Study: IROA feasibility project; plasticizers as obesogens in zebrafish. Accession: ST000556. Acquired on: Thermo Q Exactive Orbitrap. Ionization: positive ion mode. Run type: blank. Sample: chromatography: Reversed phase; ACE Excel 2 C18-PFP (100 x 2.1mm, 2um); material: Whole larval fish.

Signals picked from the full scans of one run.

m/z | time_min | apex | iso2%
214.127 | 7.66 | 7.2e5 | -
141.111 | 7.66 | 6.8e5 | -
254.089 | 7.66 | 6.5e5 | -
162.110 | 7.66 | 5.7e5 | -
132.077 | 7.66 | 4.8e5 | -
139.095 | 7.66 | 1.1e6 | -
126.092 | 7.66 | 4.8e5 | -
157.063 | 7.66 | 3.9e5 | -
170.109 | 7.66 | 3.8e5 | -
188.070 | 7.66 | 3.7e5 | -
154.114 | 7.66 | 3.5e5 | -
125.083 | 7.66 | 3.5e5 | -
220.115 | 7.66 | 7.1e5 | -
228.133 | 7.67 | 1.4e6 | -
70.012 | 7.67 | 8.8e5 | -
130.966 | 7.68 | 3.5e5 | -
140.068 | 7.68 | 1.1e6 | -
300.166 | 7.73 | 7.1e5 | -
292.148 | 7.73 | 3.5e5 | -
250.127 | 7.82 | 1.0e6 | 2
240.133 | 7.82 | 3.7e5 | -
258.143 | 7.82 | 2.2e6 | 1
82.537 | 7.83 | 5.5e5 | -
138.091 | 7.85 | 1.7e6 | -
130.159 | 7.85 | 1.3e6 | -
158.096 | 7.85 | 3.4e5 | -
209.078 | 7.88 | 5.4e5 | -
169.086 | 7.88 | 4.2e5 | -
171.992 | 7.89 | 5.0e5 | -
198.106 | 7.90 | 3.0e7 | 1
83.060 | 7.90 | 1.9e6 | -
180.070 | 7.90 | 1.0e6 | -
168.562 | 7.90 | 8.6e5 | -
220.116 | 7.94 | 3.8e5 | -
228.133 | 7.95 | 7.3e5 | -
216.138 | 7.97 | 4.8e5 | -
70.012 | 8.02 | 8.5e5 | -
155.118 | 8.03 | 4.9e5 | -
197.078 | 8.04 | 6.2e5 | -
83.060 | 8.12 | 5.0e6 | -
274.140 | 8.12 | 4.0e6 | 1
111.039 | 8.12 | 3.8e6 | 3
266.121 | 8.12 | 2.0e6 | 2
220.116 | 8.13 | 4.2e7 | 1
227.130 | 8.13 | 7.6e6 | -
146.093 | 8.13 | 3.2e6 | -
219.110 | 8.13 | 1.4e6 | -
152.108 | 8.13 | 4.7e5 | -
76.030 | 8.13 | 4.5e5 | -
228.133 | 8.13 | 8.4e7 | -
153.111 | 8.13 | 6.3e6 | -
181.125 | 8.13 | 1.3e6 | -
79.018 | 8.13 | 1.2e6 | -
229.140 | 8.13 | 8.8e5 | -
179.109 | 8.13 | 7.7e5 | -
183.141 | 8.13 | 7.6e5 | -
174.110 | 8.13 | 5.5e5 | -
100.033 | 8.13 | 5.5e5 | -
230.138 | 8.13 | 3.9e5 | -
176.126 | 8.13 | 3.7e5 | -
99.531 | 8.14 | 7.5e6 | -
169.086 | 8.17 | 4.3e5 | -
296.131 | 8.21 | 5.2e5 | 3
304.150 | 8.21 | 1.1e6 | 1
211.094 | 8.23 | 4.4e5 | -
90.526 | 8.29 | 1.4e7 | -
271.115 | 8.35 | 6.4e5 | 2
81.521 | 8.38 | 2.5e6 | -
92.522 | 8.38 | 3.9e5 | -
295.114 | 8.41 | 4.1e5 | -
271.115 | 8.44 | 6.3e5 | 2
179.109 | 8.47 | 1.7e6 | -
171.089 | 8.47 | 5.7e5 | -
134.045 | 8.51 | 3.6e7 | 1
178.035 | 8.51 | 5.9e6 | 1
256.079 | 8.51 | 4.5e6 | 1
149.521 | 8.51 | 3.9e6 | 2
138.013 | 8.51 | 3.8e6 | -
116.034 | 8.51 | 2.3e6 | -
132.029 | 8.51 | 1.7e6 | 12
88.039 | 8.51 | 1.4e6 | -
160.024 | 8.51 | 1.3e6 | -
197.008 | 8.51 | 9.7e5 | -
213.018 | 8.51 | 5.0e5 | -
116.018 | 8.51 | 4.2e5 | -
74.024 | 8.51 | 4.1e5 | -
150.023 | 8.51 | 3.8e5 | -
83.060 | 8.52 | 2.4e6 | -
129.007 | 8.52 | 9.1e5 | -
127.526 | 8.52 | 4.5e5 | -
88.023 | 8.52 | 3.6e5 | -
283.115 | 8.53 | 4.0e5 | -
157.085 | 8.57 | 4.7e5 | -
81.521 | 8.63 | 2.6e6 | -
222.134 | 8.64 | 3.4e5 | -
271.115 | 8.66 | 5.3e5 | -
329.156 | 8.69 | 4.1e5 | -
189.065 | 8.72 | 5.3e5 | -
167.083 | 8.72 | 3.9e6 | -
111.020 | 8.72 | 8.5e5 | -
212.118 | 8.74 | 7.7e5 | -
70.012 | 8.75 | 8.0e5 | -
169.086 | 8.75 | 4.7e5 | -
111.080 | 8.78 | 3.6e5 | -
171.102 | 8.78 | 5.3e5 | -
163.132 | 8.79 | 8.0e6 | 1
185.115 | 8.79 | 7.1e6 | 1
107.070 | 8.79 | 9.6e5 | -
180.159 | 8.79 | 9.2e5 | -
208.190 | 8.79 | 4.1e5 | -
91.027 | 8.82 | 9.4e5 | -
329.157 | 8.84 | 3.7e5 | -
81.521 | 8.85 | 2.7e6 | -
228.133 | 8.90 | 1.1e6 | -
224.124 | 8.90 | 6.2e5 | -
81.521 | 8.93 | 2.6e6 | -
239.088 | 8.93 | 7.5e5 | 2
271.115 | 8.93 | 5.7e5 | 2
217.107 | 8.93 | 4.1e5 | -
81.521 | 8.97 | 2.5e6 | -
110.020 | 9.04 | 1.5e6 | -
70.013 | 9.04 | 8.4e5 | -
329.156 | 9.05 | 3.6e5 | -
92.522 | 9.10 | 3.8e5 | -
81.521 | 9.13 | 2.7e6 | -
81.521 | 9.16 | 2.9e6 | -
329.156 | 9.16 | 3.9e5 | -
81.521 | 9.20 | 2.8e6 | -
171.101 | 9.24 | 8.9e5 | -
155.059 | 9.24 | 7.2e5 | -
189.112 | 9.24 | 6.1e5 | -
140.068 | 9.24 | 5.9e5 | -
81.521 | 9.26 | 2.9e6 | -
183.078 | 9.35 | 4.1e5 | -
79.018 | 9.36 | 5.2e5 | -
171.149 | 9.37 | 1.2e6 | -
208.154 | 9.37 | 7.3e5 | -
191.128 | 9.37 | 3.4e6 | 4
213.109 | 9.37 | 3.3e6 | 1
101.060 | 9.37 | 1.5e6 | -
131.106 | 9.37 | 5.6e5 | -
81.521 | 9.39 | 2.8e6 | -
81.521 | 9.42 | 2.9e6 | -
81.521 | 9.47 | 2.8e6 | -
239.125 | 9.49 | 3.4e5 | -
81.521 | 9.51 | 2.8e6 | -
81.521 | 9.55 | 2.9e6 | -
81.521 | 9.60 | 2.9e6 | -
218.211 | 9.61 | 9.3e5 | -
295.150 | 9.70 | 4.1e5 | -
81.521 | 9.77 | 2.8e6 | -
94.045 | 9.78 | 7.0e5 | -
233.078 | 9.78 | 6.7e5 | -
70.013 | 9.81 | 7.3e5 | -
79.018 | 9.82 | 4.6e5 | -
81.521 | 9.83 | 2.8e6 | -
81.521 | 9.95 | 2.9e6 | -
111.541 | 10.01 | 3.5e5 | -
165.054 | 10.01 | 1.0e7 | 1
83.060 | 10.01 | 5.9e6 | -
173.539 | 10.01 | 4.7e6 | -
162.031 | 10.01 | 4.0e6 | -
111.039 | 10.01 | 3.6e6 | -
151.544 | 10.01 | 1.3e6 | -
182.080 | 10.01 | 1.0e8 | 1
226.070 | 10.01 | 7.0e6 | 2
136.075 | 10.01 | 6.9e6 | -
304.114 | 10.01 | 6.7e6 | 2
180.065 | 10.01 | 4.0e6 | 17
153.026 | 10.01 | 3.5e6 | -
123.044 | 10.01 | 1.3e6 | -
245.045 | 10.01 | 1.2e6 | -
119.049 | 10.01 | 8.9e5 | -
223.049 | 10.01 | 7.9e5 | -
140.036 | 10.01 | 5.7e5 | -
147.044 | 10.01 | 5.6e5 | 23
607.224 | 10.01 | 3.6e5 | 8
79.018 | 10.04 | 5.3e5 | -
81.521 | 10.05 | 2.6e6 | -
81.521 | 10.11 | 3.0e6 | -
70.012 | 10.13 | 7.0e5 | -
70.013 | 10.22 | 6.7e5 | -
70.013 | 10.36 | 6.6e5 | -
79.018 | 10.38 | 3.6e5 | -
102.535 | 10.43 | 1.5e6 | -
102.034 | 10.52 | 1.7e7 | -
81.521 | 10.52 | 2.9e6 | -
122.547 | 10.52 | 1.7e6 | -
104.030 | 10.52 | 4.6e5 | -
244.190 | 10.58 | 2.1e6 | 1
226.180 | 10.58 | 1.0e6 | -
266.172 | 10.58 | 4.7e5 | -
427.264 | 10.60 | 5.0e5 | 4
227.164 | 10.64 | 6.5e5 | -
70.013 | 10.71 | 6.0e5 | -
140.068 | 10.87 | 6.4e5 | -
147.068 | 10.88 | 1.0e6 | -
130.086 | 10.89 | 2.3e7 | -
132.102 | 10.89 | 1.3e7 | -
176.092 | 10.89 | 6.5e6 | 1
83.060 | 10.89 | 2.7e6 | -
135.559 | 10.89 | 1.8e6 | 2
126.554 | 10.89 | 1.8e6 | -
158.081 | 10.89 | 1.2e6 | 3
254.135 | 10.89 | 9.4e5 | -
112.076 | 10.89 | 8.5e5 | -
86.096 | 10.89 | 7.9e5 | -
79.018 | 10.89 | 3.5e5 | -
246.242 | 10.96 | 2.8e6 | 1
331.248 | 10.96 | 1.2e6 | 3
295.227 | 10.96 | 7.1e5 | 3
202.216 | 11.00 | 3.5e5 | -
261.109 | 11.05 | 3.5e5 | -
331.248 | 11.08 | 1.6e6 | 3
327.141 | 11.09 | 4.3e5 | -
427.264 | 11.10 | 4.3e5 | 4
163.111 | 11.15 | 1.2e6 | -
223.063 | 11.17 | 3.7e5 | -
196.096 | 11.19 | 9.3e5 | -
134.045 | 11.19 | 6.1e5 | -
134.045 | 11.30 | 5.8e5 | -
250.177 | 11.37 | 9.5e5 | 1
158.154 | 11.37 | 5.8e5 | -
228.195 | 11.41 | 1.1e6 | -
74.060 | 11.42 | 5.5e5 | -
165.542 | 11.43 | 3.5e6 | 3
145.029 | 11.43 | 2.6e6 | -
143.547 | 11.43 | 1.2e6 | -
207.054 | 11.43 | 8.5e5 | -
229.049 | 11.43 | 7.0e5 | -
145.530 | 11.43 | 4.0e5 | -
132.039 | 11.43 | 3.9e5 | -
149.023 | 11.43 | 3.8e5 | -
166.086 | 11.43 | 1.4e8 | 1
120.081 | 11.43 | 2.3e7 | -
210.076 | 11.43 | 7.1e6 | 1
164.071 | 11.43 | 4.9e6 | 18
288.119 | 11.43 | 4.1e6 | 2
154.033 | 11.43 | 2.3e6 | -
575.235 | 11.43 | 8.3e5 | 7
149.059 | 11.43 | 7.7e5 | -
103.054 | 11.43 | 6.2e5 | -
131.049 | 11.43 | 5.5e5 | -
310.102 | 11.43 | 4.6e5 | -
83.060 | 11.43 | 7.1e6 | -
146.060 | 11.44 | 4.2e5 | -
70.012 | 11.45 | 3.7e5 | -
631.275 | 11.46 | 4.1e5 | -
79.018 | 11.46 | 3.6e5 | -
249.087 | 11.46 | 3.9e7 | 1
205.097 | 11.46 | 3.4e7 | 1
188.070 | 11.46 | 1.2e7 | 1
327.130 | 11.46 | 6.3e6 | 2
305.148 | 11.46 | 3.0e6 | 2
159.091 | 11.46 | 1.7e6 | -
231.076 | 11.46 | 1.2e6 | -
173.539 | 11.46 | 5.9e5 | -
164.534 | 11.47 | 1.5e6 | -
185.047 | 11.47 | 1.0e6 | -
163.052 | 11.47 | 8.4e5 | -
130.065 | 11.47 | 8.3e5 | -
151.544 | 11.47 | 6.2e5 | -
84.064 | 11.47 | 3.8e5 | -
111.039 | 11.47 | 3.7e6 | 3
350.206 | 11.47 | 5.8e5 | -
336.192 | 11.47 | 3.9e5 | -
111.541 | 11.48 | 3.6e5 | -
279.092 | 11.51 | 1.5e6 | 2
301.074 | 11.51 | 3.8e5 | -
81.521 | 11.52 | 2.0e6 | -
70.013 | 11.53 | 4.0e5 | -
306.263 | 11.65 | 8.0e5 | 2
295.227 | 11.66 | 3.7e5 | -
331.248 | 11.67 | 1.3e6 | 3
81.521 | 11.87 | 1.7e6 | -
214.089 | 11.90 | 6.1e5 | 5
277.178 | 12.13 | 8.2e5 | -
262.143 | 12.13 | 3.4e5 | -
311.185 | 12.18 | 1.4e6 | 3
274.273 | 12.24 | 1.4e7 | 2
296.254 | 12.24 | 1.5e6 | 2
81.521 | 12.27 | 1.3e6 | -
230.247 | 12.29 | 1.3e6 | 1
129.127 | 12.37 | 3.9e5 | -
177.054 | 12.42 | 5.3e5 | -
223.096 | 12.42 | 4.5e5 | -
354.285 | 12.43 | 1.7e6 | 3
81.521 | 12.51 | 1.1e6 | -
376.259 | 12.54 | 4.0e6 | 3
398.240 | 12.54 | 3.1e6 | 3
421.317 | 12.54 | 1.2e6 | 3
407.302 | 12.54 | 5.6e5 | 4
393.285 | 12.55 | 6.0e6 | 3
199.169 | 12.59 | 5.4e5 | -
81.521 | 12.59 | 1.0e6 | -
209.154 | 12.61 | 4.7e5 | -
179.106 | 12.62 | 6.8e5 | -
219.113 | 12.65 | 6.5e5 | -
341.146 | 12.65 | 5.8e5 | 3
263.102 | 12.65 | 5.1e5 | 2
140.068 | 12.67 | 6.3e5 | -
180.102 | 12.71 | 1.5e6 | 1
81.521 | 12.76 | 8.9e5 | -
295.189 | 12.77 | 4.6e6 | 3
208.099 | 12.77 | 4.2e5 | -
337.074 | 12.81 | 5.6e5 | 14
299.256 | 12.97 | 9.8e5 | 3
281.247 | 12.97 | 4.7e5 | -
255.193 | 12.99 | 4.1e5 | -
81.521 | 13.02 | 6.8e5 | -
250.118 | 13.03 | 6.0e5 | -
259.189 | 13.05 | 5.5e5 | 2
209.154 | 13.12 | 4.8e5 | -
239.127 | 13.14 | 1.1e6 | 1
196.151 | 13.15 | 3.6e5 | -
81.521 | 13.18 | 6.1e5 | -
183.080 | 13.21 | 2.1e6 | 1
81.521 | 13.39 | 5.5e5 | -
195.101 | 13.41 | 1.2e7 | 1
167.070 | 13.41 | 9.2e5 | 1
81.521 | 13.47 | 4.2e5 | -
81.521 | 13.50 | 4.2e5 | -
352.304 | 13.53 | 5.4e5 | 3
279.159 | 13.55 | 5.3e5 | 2
149.023 | 13.55 | 4.2e5 | -
225.148 | 13.57 | 3.7e5 | -
308.279 | 13.58 | 6.4e5 | 3
313.233 | 13.58 | 5.6e5 | 2
291.252 | 13.58 | 5.4e5 | 2
337.103 | 13.58 | 3.8e5 | 4
399.248 | 13.62 | 4.3e6 | 3
421.231 | 13.62 | 1.9e6 | 3
302.304 | 13.64 | 2.6e6 | 2
81.521 | 13.64 | 3.8e5 | -
269.209 | 13.66 | 4.9e5 | -
247.226 | 13.66 | 3.4e5 | -
81.521 | 13.69 | 3.4e5 | -
279.101 | 13.80 | 7.4e5 | 2
347.125 | 13.80 | 4.4e5 | 3
204.138 | 13.84 | 5.6e5 | -
214.253 | 13.86 | 4.8e5 | -
411.094 | 13.91 | 1.3e6 | 21
371.101 | 13.91 | 7.0e5 | 24
389.110 | 13.91 | 4.5e5 | 20
209.154 | 13.92 | 4.8e5 | -
249.184 | 14.14 | 4.3e5 | -
294.205 | 14.20 | 5.8e6 | 2
221.117 | 14.20 | 3.7e6 | 1
277.178 | 14.20 | 1.3e6 | 2
299.161 | 14.20 | 1.2e6 | 2
322.237 | 14.20 | 7.7e5 | 3
203.107 | 14.20 | 6.3e5 | -
235.169 | 14.22 | 2.2e6 | 2
219.174 | 14.30 | 8.1e5 | 1
277.179 | 14.53 | 7.4e5 | 2
365.135 | 14.56 | 4.6e5 | 3
163.075 | 14.61 | 6.2e5 | -
335.124 | 14.72 | 3.6e5 | -
313.143 | 14.72 | 8.2e5 | 2
149.023 | 14.73 | 2.2e6 | 1
205.086 | 14.73 | 1.4e6 | 1
279.158 | 14.73 | 4.5e6 | 2
301.141 | 14.73 | 1.2e6 | 2
438.379 | 14.79 | 3.9e5 | 5
445.120 | 14.83 | 7.7e5 | 27
463.130 | 14.83 | 6.5e5 | 28
485.110 | 14.83 | 5.4e5 | 26
480.157 | 14.83 | 3.8e5 | 27
394.353 | 14.87 | 5.2e5 | 4
350.324 | 14.96 | 4.9e5 | 4
407.278 | 15.27 | 3.4e5 | 6
330.335 | 15.45 | 6.8e5 | 4
554.174 | 15.68 | 9.5e5 | 36
371.100 | 15.68 | 8.0e5 | 21
242.283 | 15.76 | 1.1e8 | 1
84.064 | 15.77 | 4.5e5 | -
434.230 | 15.79 | 1.9e7 | -
436.230 | 15.79 | 1.0e6 | -
85.076 | 15.80 | 3.9e5 | -
315.252 | 16.05 | 8.9e5 | -
331.282 | 16.08 | 5.5e5 | -
435.232 | 16.19 | 5.6e6 | -
467.317 | 16.35 | 4.1e5 | -
391.284 | 16.64 | 4.2e6 | 4
413.264 | 16.64 | 1.2e6 | 4
149.023 | 16.64 | 7.6e5 | -
628.195 | 16.70 | 8.3e5 | 41
166.097 | 16.88 | 8.9e5 | -
143.081 | 16.88 | 3.6e5 | -
144.982 | 16.92 | 5.5e5 | 44
101.071 | 16.98 | 5.0e6 | -
338.342 | 16.98 | 5.9e5 | 3
247.166 | 16.99 | 1.1e6 | -
105.042 | 17.00 | 4.8e5 | -
85.076 | 17.02 | 4.1e6 | -
110.071 | 17.02 | 1.2e6 | -
111.092 | 17.02 | 5.9e5 | -
87.055 | 17.02 | 5.5e5 | -
126.102 | 17.02 | 4.1e5 | -
97.076 | 17.02 | 5.7e5 | -
